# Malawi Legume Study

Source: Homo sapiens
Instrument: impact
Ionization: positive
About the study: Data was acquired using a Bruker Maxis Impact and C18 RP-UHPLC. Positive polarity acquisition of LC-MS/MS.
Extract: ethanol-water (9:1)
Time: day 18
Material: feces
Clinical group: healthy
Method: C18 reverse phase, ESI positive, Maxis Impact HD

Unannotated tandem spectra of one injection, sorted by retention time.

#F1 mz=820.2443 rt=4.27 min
80.060	9
87.050	18
89.065	62
102.071	14
117.097	20
124.085	28
133.090	100
146.097	11
155.102	12
168.111	13
177.115	62
199.128	13
212.135	7
221.140	32
243.154	19
265.166	24
309.191	8
818.719	8

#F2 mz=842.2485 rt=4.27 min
80.060	10
87.050	20
89.065	61
102.072	14
117.095	13
124.085	17
131.074	10
133.090	100
146.097	14
155.102	14
168.112	11
177.115	63
199.127	14
221.141	34
243.153	14
265.164	21
309.191	10
840.733	10

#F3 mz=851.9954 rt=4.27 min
80.061	9
87.049	16
89.065	68
102.072	19
117.096	17
124.084	18
131.073	9
133.090	100
144.081	8
155.102	11
177.116	59
190.123	12
199.128	18
212.137	10
221.139	33
243.152	19
265.167	21
851.994	26

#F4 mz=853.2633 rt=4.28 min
87.049	21
89.065	95
102.073	16
117.095	23
124.085	18
133.090	100
146.098	22
155.103	23
168.111	19
175.098	13
177.115	91
190.123	13
199.128	33
221.140	54
243.153	24
265.167	26
309.191	14
851.745	16

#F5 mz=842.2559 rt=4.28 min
80.060	10
87.050	21
89.065	83
102.072	16
117.094	10
124.085	12
133.090	100
146.099	13
155.103	18
168.109	12
177.115	79
190.123	14
199.128	16
221.141	56
243.154	25
265.166	24
309.192	11
840.733	13

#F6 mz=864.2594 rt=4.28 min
87.050	18
89.065	60
102.073	17
117.094	12
124.085	23
133.090	100
146.097	14
155.104	12
168.110	13
175.097	8
177.115	65
190.124	12
199.126	22
212.135	9
221.141	33
243.153	21
265.165	19
862.746	18

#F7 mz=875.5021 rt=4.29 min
87.050	10
89.065	54
102.072	12
117.095	11
124.085	12
133.090	77
134.093	10
146.098	12
155.102	11
166.096	11
177.115	47
221.143	30
243.152	15
265.167	15
309.190	12
873.010	11
873.761	28
875.501	100

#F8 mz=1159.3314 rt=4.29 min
89.065	13
131.074	3
133.089	2
144.078	2
177.114	7
188.106	3
210.118	2
254.148	4
755.846	2
1135.662	2
1156.039	3
1156.361	3
1156.670	2
1156.989	6
1157.251	4
1157.338	10
1157.681	20
1159.334	100

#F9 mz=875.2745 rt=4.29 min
87.050	19
89.065	72
102.073	16
117.096	20
124.085	16
133.090	100
146.097	15
155.102	12
168.110	8
175.098	11
177.115	72
190.124	11
199.129	20
221.141	42
243.155	20
265.168	26
309.191	10
873.760	12

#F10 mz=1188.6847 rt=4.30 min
87.048	3
89.064	5
133.089	8
144.083	5
175.102	2
177.111	3
232.134	3
251.079	2
1098.637	3
1142.646	2
1178.335	2
1185.355	3
1186.360	3
1186.585	3
1186.687	12
1186.944	3
1187.033	15
1188.685	100

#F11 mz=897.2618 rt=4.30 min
87.049	15
89.064	67
102.073	12
124.086	14
133.090	89
144.080	10
155.103	12
175.097	10
177.115	48
190.122	11
199.128	14
221.140	37
243.157	11
265.164	13
287.180	10
894.267	13
894.505	11
897.260	100

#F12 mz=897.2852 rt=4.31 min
87.049	23
89.065	85
102.073	13
117.096	22
124.085	24
131.075	15
133.089	100
146.098	14
155.103	15
177.114	81
190.124	14
199.128	19
221.141	47
243.154	22
265.166	29
287.182	12
353.215	11
895.767	17

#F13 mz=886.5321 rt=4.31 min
80.060	15
87.049	21
89.065	100
102.073	14
117.093	11
124.084	24
133.089	79
146.098	13
155.104	11
177.114	43
178.118	7
199.129	19
221.140	24
243.153	15
265.167	17
287.181	8
309.191	15
885.015	14

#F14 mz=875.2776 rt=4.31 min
87.048	21
89.065	81
102.072	15
117.095	21
124.084	26
133.090	100
146.097	13
155.100	14
168.110	16
177.115	56
190.123	11
199.128	18
219.126	8
221.142	32
243.151	24
265.166	24
287.177	9
309.196	10

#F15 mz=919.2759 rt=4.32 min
87.049	16
89.065	70
102.074	14
113.065	12
124.086	22
131.072	11
133.091	72
146.097	15
177.113	49
188.106	11
199.127	25
221.142	24
254.144	13
265.168	33
916.792	17
917.509	12
917.774	22
919.277	100

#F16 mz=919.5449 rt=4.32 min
87.050	23
89.064	58
117.094	12
124.084	18
133.089	100
146.097	14
155.102	13
175.098	10
177.114	71
190.125	11
199.126	18
221.141	41
243.152	21
265.165	22
309.193	10
353.215	9
917.774	15
918.036	22

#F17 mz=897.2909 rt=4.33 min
80.061	13
87.050	21
89.065	98
102.073	26
117.095	17
124.085	18
133.089	100
146.097	22
159.103	13
177.115	66
199.129	30
207.053	14
212.133	18
221.141	47
243.153	33
265.165	28
287.178	17
309.193	30

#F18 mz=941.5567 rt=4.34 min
87.048	11
89.064	66
117.094	17
124.084	20
133.088	100
146.097	23
155.101	11
175.098	11
177.114	68
199.127	17
212.133	10
221.139	40
243.151	19
265.163	24
309.189	16
353.216	13
939.775	20
940.037	33

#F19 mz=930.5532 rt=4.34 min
87.048	39
89.064	98
102.071	16
117.095	30
124.082	22
133.089	100
146.096	19
168.109	13
175.099	10
177.113	71
199.129	19
212.135	16
221.140	43
239.149	12
243.154	14
265.164	32
928.542	10
929.034	20

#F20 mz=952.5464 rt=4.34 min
87.048	33
89.065	72
117.093	19
124.085	12
133.089	100
134.092	13
146.097	19
177.113	55
188.106	14
190.122	15
199.126	21
221.139	24
243.153	18
265.162	26
309.191	14
950.524	13
950.791	26
952.547	86

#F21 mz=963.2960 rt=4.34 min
80.059	11
89.065	51
102.073	13
117.093	12
133.088	93
134.092	11
144.079	12
177.113	46
188.103	12
221.137	37
251.080	10
327.197	10
485.293	10
960.553	13
960.806	17
961.334	11
961.525	13
963.297	100

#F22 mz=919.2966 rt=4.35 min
80.060	21
87.049	33
89.065	100
102.072	15
117.094	17
124.083	24
133.089	100
146.095	13
175.097	12
177.114	67
178.116	14
190.122	12
199.128	28
221.140	27
265.165	24
287.179	13
309.185	14
917.782	12

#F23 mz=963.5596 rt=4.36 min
87.049	25
89.063	96
102.070	17
117.095	19
133.087	98
134.092	16
155.101	18
168.108	20
175.099	17
177.112	100
188.099	17
219.122	17
221.138	43
243.150	16
265.162	23
287.180	16
397.262	19
962.039	16

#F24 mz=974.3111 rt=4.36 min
87.047	15
89.064	98
102.071	20
117.093	27
124.083	26
133.087	100
146.095	15
177.114	35
199.126	21
221.141	33
232.124	13
243.152	13
265.161	14
353.214	11
397.240	13
972.306	11
972.738	11
972.802	18

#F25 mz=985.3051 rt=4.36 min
87.048	14
89.063	47
124.082	11
131.073	10
133.088	68
159.104	12
161.115	11
177.111	37
178.116	10
189.041	9
221.137	13
243.149	9
265.162	11
493.186	9
529.202	8
982.826	16
983.802	9
985.299	100

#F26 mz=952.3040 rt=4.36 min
80.060	14
87.049	20
89.063	68
102.071	10
124.085	21
133.088	100
146.096	24
155.102	13
166.092	11
168.108	13
177.112	30
199.124	13
221.136	26
243.152	13
265.160	18
309.189	15
353.215	11
950.051	14

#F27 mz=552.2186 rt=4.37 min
80.059	25
87.048	12
89.064	78
102.071	41
124.083	52
131.072	7
133.088	100
134.091	6
146.095	29
155.100	20
166.091	9
168.108	16
175.095	6
177.113	50
199.126	12
221.138	20
413.229	9
529.204	16

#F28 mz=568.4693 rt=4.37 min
80.059	24
87.048	18
89.064	88
102.071	38
117.093	7
124.083	48
133.088	100
144.079	9
146.095	34
155.100	26
166.091	9
168.107	17
177.112	60
188.103	11
199.125	16
210.116	8
221.137	19
243.150	8

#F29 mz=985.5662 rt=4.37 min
87.048	13
89.064	80
102.072	13
117.096	17
124.081	34
133.087	100
134.091	14
142.942	15
144.080	13
155.100	15
177.111	68
221.142	47
232.134	16
243.150	17
517.211	16
530.207	15
885.467	14
984.066	24

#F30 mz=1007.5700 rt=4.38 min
87.048	15
89.064	53
102.071	20
124.082	18
133.088	75
146.095	9
155.102	11
177.114	36
199.128	10
262.885	11
631.139	17
1000.560	10
1004.065	9
1005.416	9
1005.565	13
1005.807	9
1006.062	16
1007.566	100

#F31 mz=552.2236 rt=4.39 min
80.060	33
87.049	21
89.064	86
102.072	34
124.084	52
133.088	100
146.096	39
155.101	21
168.109	14
177.113	61
199.125	22
221.138	20
395.222	14
413.232	19
431.240	10
511.197	21
529.209	46
530.214	12

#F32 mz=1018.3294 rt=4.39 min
89.064	100
124.084	27
133.087	98
144.080	21
146.095	15
157.088	15
161.119	22
177.115	58
265.162	30
271.154	16
287.150	16
299.138	16
353.214	31
441.280	16
869.481	15
902.049	18
1015.579	19
1018.318	89

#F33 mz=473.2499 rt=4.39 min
83.091	4
89.064	12
100.996	4
102.075	9
124.084	8
131.066	4
133.091	11
135.120	5
149.135	10
150.141	5
195.140	9
215.180	5
275.198	6
357.202	5
357.276	100
358.279	32
359.291	8
375.284	11

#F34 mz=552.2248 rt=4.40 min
80.059	20
89.064	69
102.072	42
124.084	36
133.089	58
146.097	24
155.101	16
168.108	17
177.114	44
221.141	13
395.228	29
413.233	55
414.239	15
431.245	27
493.188	30
511.200	35
529.211	100
530.211	19

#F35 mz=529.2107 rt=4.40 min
80.059	35
87.048	15
89.064	97
102.072	47
117.093	8
124.085	43
133.089	100
144.079	12
146.096	40
155.102	18
166.090	9
168.109	20
175.088	8
177.114	50
188.104	9
199.128	18
210.118	8
221.138	25

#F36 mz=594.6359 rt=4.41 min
80.060	26
87.048	18
89.065	95
102.072	39
117.095	7
124.084	50
133.089	100
134.092	8
144.080	10
146.096	33
155.102	22
166.092	9
168.109	16
175.094	7
177.114	65
188.104	7
199.126	15
221.139	22

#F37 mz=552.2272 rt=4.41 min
80.060	22
87.049	16
89.065	77
102.072	28
124.085	39
133.089	84
144.081	15
146.098	32
155.102	21
168.110	19
177.115	52
188.105	22
413.234	36
431.246	20
493.186	21
511.201	38
529.211	100
530.216	26

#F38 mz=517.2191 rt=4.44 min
80.060	18
87.049	12
89.064	47
102.073	30
133.089	45
142.941	100
144.080	13
146.097	10
166.089	15
168.110	12
177.114	15
188.103	9
340.245	11
352.189	10
357.277	11
436.255	10
514.279	9
517.217	74

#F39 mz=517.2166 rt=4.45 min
80.059	10
87.048	7
89.065	41
102.074	16
124.086	16
131.073	10
133.091	33
142.943	100
148.060	14
155.105	7
160.955	9
161.066	7
177.122	16
204.775	9
265.145	7
437.254	8
450.745	7
486.594	7

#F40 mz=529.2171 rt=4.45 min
80.060	78
87.049	29
89.065	100
102.073	13
124.087	18
133.091	79
137.070	11
139.059	10
146.097	18
155.100	16
175.104	12
177.116	32
277.096	13
357.277	27
384.181	10
386.906	10
511.210	12
529.217	22

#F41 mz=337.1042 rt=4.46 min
85.025	7
115.964	6
152.068	9
176.943	6
191.140	10
209.075	6
211.124	6
230.202	6
246.889	6
278.272	8
293.093	8
294.122	6
295.195	5
302.104	5
320.066	6
324.149	8
325.137	5
337.104	100

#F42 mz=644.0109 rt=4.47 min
80.061	27
89.065	74
102.073	29
117.093	15
124.085	53
131.077	15
133.089	94
146.099	38
155.101	28
166.092	16
168.110	17
177.116	100
190.123	18
199.129	24
210.118	15
221.142	40
243.155	19
644.011	76

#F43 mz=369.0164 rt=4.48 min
149.954	74
161.137	44
175.966	45
191.183	48
215.182	44
228.974	47
229.924	53
241.952	53
245.941	100
247.940	82
299.110	45
311.952	48
318.005	47
327.962	53
348.021	48
348.428	44
349.010	86
358.025	89

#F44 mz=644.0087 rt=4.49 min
80.062	19
87.050	22
89.065	55
91.079	11
102.073	25
117.097	17
124.084	21
133.090	58
144.083	11
146.097	32
155.105	12
175.096	10
177.116	34
188.105	26
199.131	15
210.123	13
640.995	18
644.014	100

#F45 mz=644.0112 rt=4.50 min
80.062	7
89.065	22
102.073	15
113.064	6
124.086	16
133.090	37
144.079	6
146.099	9
155.100	7
168.109	10
177.116	24
190.125	7
199.126	7
221.140	6
265.167	6
602.026	6
641.003	12
644.012	100

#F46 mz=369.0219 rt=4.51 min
138.993	57
175.148	49
185.959	77
239.196	43
246.923	49
247.938	68
248.983	54
265.944	46
291.186	46
296.927	45
297.984	45
319.668	48
343.854	70
348.069	51
348.324	49
348.715	43
350.011	100
355.271	49

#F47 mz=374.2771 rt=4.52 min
119.089	3
145.106	5
157.104	3
159.120	5
171.120	3
185.136	5
199.151	4
213.167	8
227.181	3
239.181	10
245.158	8
254.204	5
319.247	3
337.254	6
355.265	100
356.268	23
357.269	4
374.281	11

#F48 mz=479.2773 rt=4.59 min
119.072	12
123.059	100
124.082	11
133.059	20
160.079	13
186.080	11
255.101	34
258.230	17
286.226	28
287.223	14
301.238	12
304.230	17
312.202	12
329.223	13
330.212	16
347.233	21
477.332	15
477.774	11

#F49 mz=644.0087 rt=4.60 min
89.066	44
102.078	12
124.086	36
133.091	25
146.097	22
155.105	10
177.114	30
199.131	11
243.150	14
329.983	10
344.105	13
534.629	12
602.031	20
607.256	12
609.084	10
640.998	16
642.010	11
644.009	100

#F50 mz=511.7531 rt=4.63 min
133.091	4
146.100	4
161.136	7
201.015	5
207.032	4
219.020	6
237.033	5
261.037	4
279.039	14
335.036	6
481.087	18
482.082	8
491.243	15
491.739	4
500.245	100
500.746	59
501.251	17
501.755	8

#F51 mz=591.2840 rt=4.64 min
80.060	7
102.072	7
124.084	19
133.091	15
146.063	25
164.072	7
177.114	6
180.105	100
180.140	7
236.112	9
282.117	9
303.171	81
304.178	8
343.167	43
344.174	10
384.149	17
468.253	25
591.285	15

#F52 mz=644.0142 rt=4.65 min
89.065	26
102.072	10
124.088	26
125.084	10
127.046	11
133.089	40
146.096	19
155.105	19
177.115	36
221.143	20
239.148	14
319.195	11
520.248	12
586.815	11
602.018	26
603.025	18
633.005	11
644.009	100

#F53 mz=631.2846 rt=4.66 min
87.051	12
89.065	20
117.096	12
124.086	21
133.090	29
177.117	12
199.125	12
218.054	21
240.056	13
329.114	15
347.131	33
348.134	14
359.126	17
365.139	55
366.136	13
383.139	12
506.193	20
631.281	100

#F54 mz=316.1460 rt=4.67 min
99.993	5
120.085	10
124.079	8
130.093	5
134.100	8
149.065	7
170.058	5
176.047	5
180.106	100
196.066	7
222.047	8
240.058	36
242.076	6
244.766	5
258.070	17
259.087	5
296.301	6
303.176	14

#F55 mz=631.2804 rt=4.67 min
133.093	23
146.097	21
155.106	10
166.088	10
177.117	16
180.106	10
204.035	14
222.044	13
240.058	19
254.071	10
303.178	10
347.125	32
365.137	37
366.136	15
400.125	10
506.195	11
508.209	12
631.278	100

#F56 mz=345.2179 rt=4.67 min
146.065	13
147.060	11
162.060	5
170.063	5
180.106	4
184.080	11
185.076	5
201.071	4
206.068	5
215.081	7
216.070	6
219.078	7
240.232	7
282.184	4
284.201	11
285.196	37
286.203	7
345.218	100

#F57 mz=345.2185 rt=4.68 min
146.065	10
147.058	6
161.073	4
162.063	4
170.065	4
172.040	3
180.102	4
184.081	10
185.075	7
206.069	6
219.077	8
220.079	3
240.237	3
284.199	15
285.200	37
286.201	9
327.208	3
345.219	100

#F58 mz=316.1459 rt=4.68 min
124.071	11
149.063	70
150.071	17
180.104	100
181.108	13
182.108	14
217.159	10
231.124	10
240.054	35
243.071	10
246.158	11
255.163	13
258.062	25
284.005	10
303.178	12
304.138	10
304.169	19
316.146	21

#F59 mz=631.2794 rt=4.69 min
89.065	20
102.072	8
133.091	16
221.138	14
329.115	13
342.318	7
347.130	10
359.127	8
362.430	8
365.142	24
366.140	8
377.144	11
401.136	11
506.199	11
507.197	9
572.788	8
577.906	9
631.282	100

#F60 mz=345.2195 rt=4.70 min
84.966	6
140.073	4
146.064	7
147.063	4
161.074	5
173.076	5
180.108	9
187.092	6
198.062	5
207.079	5
216.071	8
219.077	14
284.208	5
285.200	20
286.204	12
304.174	6
332.838	5
345.219	100

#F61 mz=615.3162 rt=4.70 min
89.065	32
102.072	17
124.084	34
133.088	20
154.936	19
180.106	16
202.088	55
221.133	24
269.110	16
313.153	60
325.152	44
395.224	27
413.234	44
414.240	18
431.249	21
493.207	39
511.205	50
615.307	100

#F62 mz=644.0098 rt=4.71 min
89.065	29
91.082	6
166.092	7
177.116	11
199.129	9
221.141	7
243.146	6
250.803	6
391.100	6
500.548	7
518.936	8
602.031	6
603.033	6
607.268	6
631.014	5
641.004	18
641.146	6
644.005	100

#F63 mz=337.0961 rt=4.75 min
124.075	44
138.092	95
180.107	81
183.927	42
222.051	56
239.119	44
265.170	88
278.114	61
290.252	44
292.148	53
293.117	53
303.175	91
309.169	46
315.028	51
316.145	46
317.153	100
324.140	42
330.919	49

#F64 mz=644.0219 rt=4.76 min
89.070	39
133.029	30
133.091	100
166.093	60
188.103	48
191.776	40
196.095	37
237.140	34
249.125	44
331.192	42
340.156	30
412.787	35
539.304	33
586.910	35
601.022	36
602.022	44
639.875	38
642.373	32

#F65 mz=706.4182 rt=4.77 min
89.065	19
102.073	22
124.086	11
133.092	19
177.120	17
190.124	22
310.907	12
311.183	17
438.021	12
472.321	14
500.711	13
562.488	13
643.948	14
644.009	100
645.013	18
660.069	12
704.100	12
706.422	78

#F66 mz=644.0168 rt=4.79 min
87.048	7
89.066	10
124.083	8
133.089	19
146.096	8
149.001	9
155.106	13
168.107	5
177.115	9
221.147	9
498.018	7
499.019	7
519.922	5
574.925	7
602.021	12
641.002	12
641.571	6
644.013	100

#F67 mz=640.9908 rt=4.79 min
89.063	100
113.921	44
133.091	59
141.005	33
155.019	38
166.093	58
177.120	41
178.122	32
249.974	40
352.031	51
428.773	42
468.519	34
520.788	33
543.658	33
572.900	44
602.011	58
609.093	42
634.688	36

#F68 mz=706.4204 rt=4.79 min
84.087	6
89.066	6
102.072	6
120.089	7
133.091	14
204.106	7
406.239	9
418.271	8
420.016	6
455.229	9
521.065	8
599.813	7
602.018	9
619.577	7
640.031	9
644.009	100
645.031	8
697.662	8

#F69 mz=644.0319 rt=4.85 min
87.045	48
102.072	55
133.091	100
146.098	59
177.117	66
199.124	53
232.109	47
252.849	61
304.170	61
311.164	48
328.175	52
334.381	55
562.270	55
599.759	48
602.017	55
603.245	50
641.008	64
641.510	73

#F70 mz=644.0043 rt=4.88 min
80.062	82
146.095	63
147.104	67
188.080	71
214.886	100
221.150	94
223.173	57
279.149	63
397.976	71
470.020	67
520.353	63
532.539	88
582.017	67
587.329	88
598.472	65
602.033	75
622.030	84
641.884	76

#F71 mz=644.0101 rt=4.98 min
133.091	10
141.016	6
177.115	10
251.085	6
251.959	6
262.041	6
270.936	8
296.949	6
312.863	8
378.164	9
530.711	7
539.879	6
550.706	7
556.157	7
602.002	11
641.011	19
641.514	7
644.014	100

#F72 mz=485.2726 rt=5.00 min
162.116	100
164.127	10
200.171	9
236.923	7
237.050	7
267.049	8
299.047	8
301.157	8
312.012	7
320.857	7
335.942	7
386.944	7
443.831	9
449.106	7
456.076	8
460.316	7
466.209	7
485.273	10

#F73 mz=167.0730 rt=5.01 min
84.965	100
97.999	5
102.971	6
121.107	5
125.952	5
125.992	20
127.992	5
139.001	7
144.001	29
144.988	4
149.059	10
153.087	6
162.012	14
163.014	9
164.008	4

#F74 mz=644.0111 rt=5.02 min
124.087	5
136.925	5
199.938	6
218.970	6
232.126	5
307.709	5
351.035	4
359.036	6
431.141	5
439.986	6
454.095	6
495.203	6
516.125	5
585.344	5
602.022	14
641.000	15
641.034	8
644.005	100
